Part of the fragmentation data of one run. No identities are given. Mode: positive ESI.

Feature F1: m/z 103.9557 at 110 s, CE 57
VS (> 50 %): 62.9293.

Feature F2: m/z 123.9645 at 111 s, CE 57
VS (> 50 %): 83.0604. S (15–50 %): 79.0543 95.0731. M (4–15 %): 81.0700.

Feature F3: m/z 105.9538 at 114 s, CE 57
VS (> 50 %): 64.9274.

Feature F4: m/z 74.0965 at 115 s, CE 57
VS (> 50 %): 74.0965.

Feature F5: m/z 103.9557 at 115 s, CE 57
VS (> 50 %): 62.9293.

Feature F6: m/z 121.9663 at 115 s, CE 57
VS (> 50 %): 107.0728 79.0542 105.0701 67.0549. S (15–50 %): 95.0498.

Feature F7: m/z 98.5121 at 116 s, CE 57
VS (> 50 %): 56.9425 72.9373. S (15–50 %): 90.9478 55.9347. M (4–15 %): 57.9351 70.0653. W (≤ 4 %): 73.9377.

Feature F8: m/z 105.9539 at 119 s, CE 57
VS (> 50 %): 64.9274.

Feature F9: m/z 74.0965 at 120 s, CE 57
VS (> 50 %): 74.0966.

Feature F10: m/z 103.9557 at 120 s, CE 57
VS (> 50 %): 62.9293.

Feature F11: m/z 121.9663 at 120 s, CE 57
VS (> 50 %): 107.0729 79.0543 105.0697 106.0653 94.0656. S (15–50 %): 78.0344 69.9971.

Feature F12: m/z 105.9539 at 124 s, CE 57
VS (> 50 %): 64.9275.

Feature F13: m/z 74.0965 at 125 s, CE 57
VS (> 50 %): 74.0965.

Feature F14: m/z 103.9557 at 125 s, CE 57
VS (> 50 %): 62.9293.

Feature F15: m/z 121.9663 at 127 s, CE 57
VS (> 50 %): 105.0701 107.0733 79.0543. S (15–50 %): 53.0389 94.0657 106.0660 93.0573.

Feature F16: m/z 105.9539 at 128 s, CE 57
VS (> 50 %): 64.9275.

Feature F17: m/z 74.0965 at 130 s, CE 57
VS (> 50 %): 74.0966. W (≤ 4 %): 74.0601.

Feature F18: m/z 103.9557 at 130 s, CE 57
VS (> 50 %): 62.9293.

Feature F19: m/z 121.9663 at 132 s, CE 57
VS (> 50 %): 105.0696 79.0541 107.0731 94.0651 106.0652. S (15–50 %): 53.0387 60.9741.

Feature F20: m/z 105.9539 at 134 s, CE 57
VS (> 50 %): 64.9275.

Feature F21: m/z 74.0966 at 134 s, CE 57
VS (> 50 %): 74.0966.

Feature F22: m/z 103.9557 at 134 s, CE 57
VS (> 50 %): 62.9293.

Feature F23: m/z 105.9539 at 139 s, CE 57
VS (> 50 %): 64.9275.

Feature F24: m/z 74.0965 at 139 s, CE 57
VS (> 50 %): 74.0966. W (≤ 4 %): 74.0601.

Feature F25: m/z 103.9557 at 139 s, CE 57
VS (> 50 %): 62.9293.

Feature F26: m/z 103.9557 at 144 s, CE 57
VS (> 50 %): 62.9293.

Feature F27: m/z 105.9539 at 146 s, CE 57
VS (> 50 %): 64.9275.

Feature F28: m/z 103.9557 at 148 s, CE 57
VS (> 50 %): 62.9293.

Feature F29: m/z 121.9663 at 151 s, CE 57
VS (> 50 %): 79.0546 107.0731 94.0656 105.0700. S (15–50 %): 120.0808 81.0700 53.0389.

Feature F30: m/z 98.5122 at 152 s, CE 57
VS (> 50 %): 72.9373 56.9425. S (15–50 %): 90.9478 55.9347. M (4–15 %): 57.9352 70.0654.

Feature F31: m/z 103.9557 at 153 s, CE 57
VS (> 50 %): 62.9293.

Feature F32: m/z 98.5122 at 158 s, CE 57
VS (> 50 %): 72.9373 56.9425. S (15–50 %): 90.9478 55.9347. M (4–15 %): 57.9350 70.0653. W (≤ 4 %): 73.9376.

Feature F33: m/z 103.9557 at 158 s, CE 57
VS (> 50 %): 62.9293.

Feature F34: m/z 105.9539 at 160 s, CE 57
VS (> 50 %): 64.9275.

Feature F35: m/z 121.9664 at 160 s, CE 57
VS (> 50 %): 105.0700 107.0733 94.0651 79.0543. S (15–50 %): 95.0491.

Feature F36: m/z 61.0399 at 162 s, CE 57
VS (> 50 %): 61.0399. W (≤ 4 %): 56.6273.

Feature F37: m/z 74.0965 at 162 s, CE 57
VS (> 50 %): 74.0965. W (≤ 4 %): 74.0600.

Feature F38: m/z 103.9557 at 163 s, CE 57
VS (> 50 %): 62.9293.

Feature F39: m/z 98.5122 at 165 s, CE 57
VS (> 50 %): 72.9373 56.9425 90.9479. S (15–50 %): 55.9347. M (4–15 %): 57.9352. W (≤ 4 %): 70.0653 73.9377 57.9430.

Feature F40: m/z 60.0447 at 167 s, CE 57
VS (> 50 %): 59.1571.

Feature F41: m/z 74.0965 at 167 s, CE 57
VS (> 50 %): 74.0966. W (≤ 4 %): 74.0602.

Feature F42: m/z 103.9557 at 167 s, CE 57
VS (> 50 %): 62.9293.

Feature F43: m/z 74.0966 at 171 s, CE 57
VS (> 50 %): 74.0966. W (≤ 4 %): 74.0603.

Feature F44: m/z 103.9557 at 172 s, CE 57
VS (> 50 %): 62.9293.

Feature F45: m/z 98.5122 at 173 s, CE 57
VS (> 50 %): 72.9373 56.9425 90.9479. S (15–50 %): 55.9347. M (4–15 %): 57.9351 70.0653. W (≤ 4 %): 73.9378.

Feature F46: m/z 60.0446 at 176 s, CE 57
VS (> 50 %): 55.1953.

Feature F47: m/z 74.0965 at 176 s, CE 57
VS (> 50 %): 74.0965. W (≤ 4 %): 74.0602.

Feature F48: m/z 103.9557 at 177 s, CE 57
VS (> 50 %): 62.9293.

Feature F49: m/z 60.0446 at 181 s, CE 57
VS (> 50 %): 52.4504.

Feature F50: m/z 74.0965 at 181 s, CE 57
VS (> 50 %): 74.0965. W (≤ 4 %): 74.0602.

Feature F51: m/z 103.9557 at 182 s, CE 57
VS (> 50 %): 62.9293.

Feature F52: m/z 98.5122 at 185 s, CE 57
VS (> 50 %): 72.9373 56.9425 90.9478. S (15–50 %): 55.9347. M (4–15 %): 57.9351. W (≤ 4 %): 70.0652 73.9378.

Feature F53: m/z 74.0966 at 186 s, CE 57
VS (> 50 %): 74.0966. W (≤ 4 %): 74.0602.

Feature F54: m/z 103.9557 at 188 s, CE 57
VS (> 50 %): 62.9293.

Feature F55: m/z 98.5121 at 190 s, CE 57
VS (> 50 %): 72.9372 56.9425 90.9478. S (15–50 %): 55.9347. M (4–15 %): 57.9352. W (≤ 4 %): 73.9378 70.0653.

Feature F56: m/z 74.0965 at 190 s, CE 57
VS (> 50 %): 74.0965. W (≤ 4 %): 74.0605.

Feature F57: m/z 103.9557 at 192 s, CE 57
VS (> 50 %): 62.9293.

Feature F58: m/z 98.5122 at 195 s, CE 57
VS (> 50 %): 72.9373 56.9425. S (15–50 %): 90.9478 55.9347. M (4–15 %): 57.9351. W (≤ 4 %): 70.0652 73.9376 57.9429.

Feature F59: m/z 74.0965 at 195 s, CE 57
VS (> 50 %): 74.0966.

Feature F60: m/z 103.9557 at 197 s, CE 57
VS (> 50 %): 62.9293.

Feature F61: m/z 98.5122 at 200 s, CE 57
VS (> 50 %): 56.9425 72.9373. S (15–50 %): 90.9479 55.9347. M (4–15 %): 57.9351. W (≤ 4 %): 70.0653 57.9429 73.9378.

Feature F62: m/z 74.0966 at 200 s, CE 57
VS (> 50 %): 74.0966. W (≤ 4 %): 74.0602.

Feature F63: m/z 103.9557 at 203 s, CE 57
VS (> 50 %): 62.9293.

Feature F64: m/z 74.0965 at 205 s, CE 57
VS (> 50 %): 74.0965. W (≤ 4 %): 74.0603.

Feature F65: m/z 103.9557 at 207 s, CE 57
VS (> 50 %): 62.9293.

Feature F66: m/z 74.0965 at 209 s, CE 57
VS (> 50 %): 74.0966. W (≤ 4 %): 74.0601.

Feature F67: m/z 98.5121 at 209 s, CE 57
VS (> 50 %): 72.9372 56.9425 90.9478. S (15–50 %): 55.9347. M (4–15 %): 57.9351. W (≤ 4 %): 73.9377 70.0654.

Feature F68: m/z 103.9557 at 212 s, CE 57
VS (> 50 %): 62.9293.

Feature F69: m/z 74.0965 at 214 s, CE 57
VS (> 50 %): 74.0965. W (≤ 4 %): 74.0602.

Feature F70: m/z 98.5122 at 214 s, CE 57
VS (> 50 %): 72.9372 56.9425 90.9478. S (15–50 %): 55.9347. M (4–15 %): 57.9351. W (≤ 4 %): 70.0652 73.9378 57.9430 91.9481.

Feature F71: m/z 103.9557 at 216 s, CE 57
VS (> 50 %): 62.9293.

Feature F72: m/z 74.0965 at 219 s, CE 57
VS (> 50 %): 74.0965. W (≤ 4 %): 74.0603.

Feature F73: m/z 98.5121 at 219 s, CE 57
VS (> 50 %): 72.9373 56.9425 90.9479. S (15–50 %): 55.9347. M (4–15 %): 57.9351. W (≤ 4 %): 73.9375 70.0651.

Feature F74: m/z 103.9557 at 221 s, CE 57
VS (> 50 %): 62.9293.

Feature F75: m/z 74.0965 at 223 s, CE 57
VS (> 50 %): 74.0966. W (≤ 4 %): 74.0602.

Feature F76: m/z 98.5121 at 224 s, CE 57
VS (> 50 %): 72.9372 56.9425. S (15–50 %): 90.9478 55.9347. M (4–15 %): 57.9351. W (≤ 4 %): 73.9374 70.0653.

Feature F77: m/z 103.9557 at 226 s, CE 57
VS (> 50 %): 62.9293.

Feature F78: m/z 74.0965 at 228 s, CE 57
VS (> 50 %): 74.0965.

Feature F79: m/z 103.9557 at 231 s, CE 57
VS (> 50 %): 62.9292.

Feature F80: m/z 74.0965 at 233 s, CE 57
VS (> 50 %): 74.0966. W (≤ 4 %): 74.0600.

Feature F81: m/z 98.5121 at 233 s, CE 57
VS (> 50 %): 72.9372 56.9425 90.9478. S (15–50 %): 55.9347. M (4–15 %): 57.9351. W (≤ 4 %): 73.9377.

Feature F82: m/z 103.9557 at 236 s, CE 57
VS (> 50 %): 62.9293.

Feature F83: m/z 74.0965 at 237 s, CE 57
VS (> 50 %): 74.0965. W (≤ 4 %): 74.0602.

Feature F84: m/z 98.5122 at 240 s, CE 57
VS (> 50 %): 72.9373 90.9478 56.9425. S (15–50 %): 55.9347. M (4–15 %): 57.9351. W (≤ 4 %): 73.9378 70.0653.

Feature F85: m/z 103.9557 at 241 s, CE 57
VS (> 50 %): 62.9293.

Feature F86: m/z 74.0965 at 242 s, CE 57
VS (> 50 %): 74.0965. W (≤ 4 %): 74.0599.

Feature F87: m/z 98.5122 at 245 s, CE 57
VS (> 50 %): 72.9372 56.9425 90.9478. S (15–50 %): 55.9347. M (4–15 %): 57.9351. W (≤ 4 %): 73.9379 57.9431 70.0652.

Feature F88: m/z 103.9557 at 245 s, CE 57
VS (> 50 %): 62.9293.

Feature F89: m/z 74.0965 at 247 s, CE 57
VS (> 50 %): 74.0966. W (≤ 4 %): 74.0603.

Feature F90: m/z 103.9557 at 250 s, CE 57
VS (> 50 %): 62.9293.

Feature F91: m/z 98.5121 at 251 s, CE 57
VS (> 50 %): 72.9373 56.9425 90.9478. S (15–50 %): 55.9347. M (4–15 %): 57.9351. W (≤ 4 %): 57.9429 70.0653 73.9377.

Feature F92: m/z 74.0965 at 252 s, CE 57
VS (> 50 %): 74.0965.

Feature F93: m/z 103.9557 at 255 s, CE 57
VS (> 50 %): 62.9292.

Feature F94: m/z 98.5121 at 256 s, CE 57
VS (> 50 %): 56.9425 72.9372. S (15–50 %): 90.9478 55.9347. M (4–15 %): 57.9351. W (≤ 4 %): 73.9376.

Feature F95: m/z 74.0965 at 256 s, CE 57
VS (> 50 %): 74.0965. W (≤ 4 %): 74.0604.

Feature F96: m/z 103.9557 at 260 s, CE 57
VS (> 50 %): 62.9293.

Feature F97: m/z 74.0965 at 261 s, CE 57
VS (> 50 %): 74.0966. W (≤ 4 %): 74.0602.

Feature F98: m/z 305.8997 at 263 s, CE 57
VS (> 50 %): 226.8934 64.7640 57.4090.

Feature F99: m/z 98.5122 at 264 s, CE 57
VS (> 50 %): 72.9372 56.9425 90.9478. S (15–50 %): 55.9347. M (4–15 %): 57.9350. W (≤ 4 %): 73.9377.

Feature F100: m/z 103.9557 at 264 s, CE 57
VS (> 50 %): 62.9293.

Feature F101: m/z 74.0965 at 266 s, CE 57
VS (> 50 %): 74.0965.

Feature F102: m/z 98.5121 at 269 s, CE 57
VS (> 50 %): 72.9372 56.9425. S (15–50 %): 90.9478 55.9347. M (4–15 %): 57.9351. W (≤ 4 %): 73.9377 57.9430.

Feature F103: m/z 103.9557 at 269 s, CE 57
VS (> 50 %): 62.9293.

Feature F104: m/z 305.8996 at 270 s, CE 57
VS (> 50 %): 282.8850 55.9348 75.6914 94.8957 100.5708 76.3765 73.2273 69.4060.

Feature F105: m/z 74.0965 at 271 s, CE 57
VS (> 50 %): 74.0965.

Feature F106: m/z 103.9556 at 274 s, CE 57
VS (> 50 %): 62.9293.

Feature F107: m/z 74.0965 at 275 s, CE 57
VS (> 50 %): 74.0965.

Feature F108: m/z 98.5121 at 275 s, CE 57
VS (> 50 %): 72.9372 56.9425. S (15–50 %): 90.9478 55.9346. W (≤ 4 %): 57.9351 73.9378 74.9530.

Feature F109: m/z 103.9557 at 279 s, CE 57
VS (> 50 %): 62.9293.

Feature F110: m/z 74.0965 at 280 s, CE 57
VS (> 50 %): 74.0965. W (≤ 4 %): 74.0604.

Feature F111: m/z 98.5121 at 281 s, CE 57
VS (> 50 %): 56.9425 72.9373. S (15–50 %): 90.9478 55.9347. W (≤ 4 %): 57.9351 57.9429.

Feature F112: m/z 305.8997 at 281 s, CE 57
VS (> 50 %): 226.8943 274.0470 118.4126 197.1775 211.6346 90.1711 79.1286. S (15–50 %): 90.8403.

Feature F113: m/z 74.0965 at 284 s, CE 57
VS (> 50 %): 74.0965.

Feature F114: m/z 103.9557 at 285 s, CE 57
VS (> 50 %): 62.9293.

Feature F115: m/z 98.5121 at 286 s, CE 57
VS (> 50 %): 56.9425 72.9373. S (15–50 %): 90.9478 55.9347. M (4–15 %): 57.9352. W (≤ 4 %): 57.9429 74.9530.

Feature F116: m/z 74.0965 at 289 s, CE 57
VS (> 50 %): 74.0966.

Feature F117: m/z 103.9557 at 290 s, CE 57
VS (> 50 %): 62.9293.

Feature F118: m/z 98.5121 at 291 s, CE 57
VS (> 50 %): 72.9372 56.9425. S (15–50 %): 90.9478 55.9347. M (4–15 %): 57.9350. W (≤ 4 %): 73.9376 57.9428.

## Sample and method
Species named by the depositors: Eggerthella lenta
Acquired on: Thermo Q Exactive HF hybrid Orbitrap
Run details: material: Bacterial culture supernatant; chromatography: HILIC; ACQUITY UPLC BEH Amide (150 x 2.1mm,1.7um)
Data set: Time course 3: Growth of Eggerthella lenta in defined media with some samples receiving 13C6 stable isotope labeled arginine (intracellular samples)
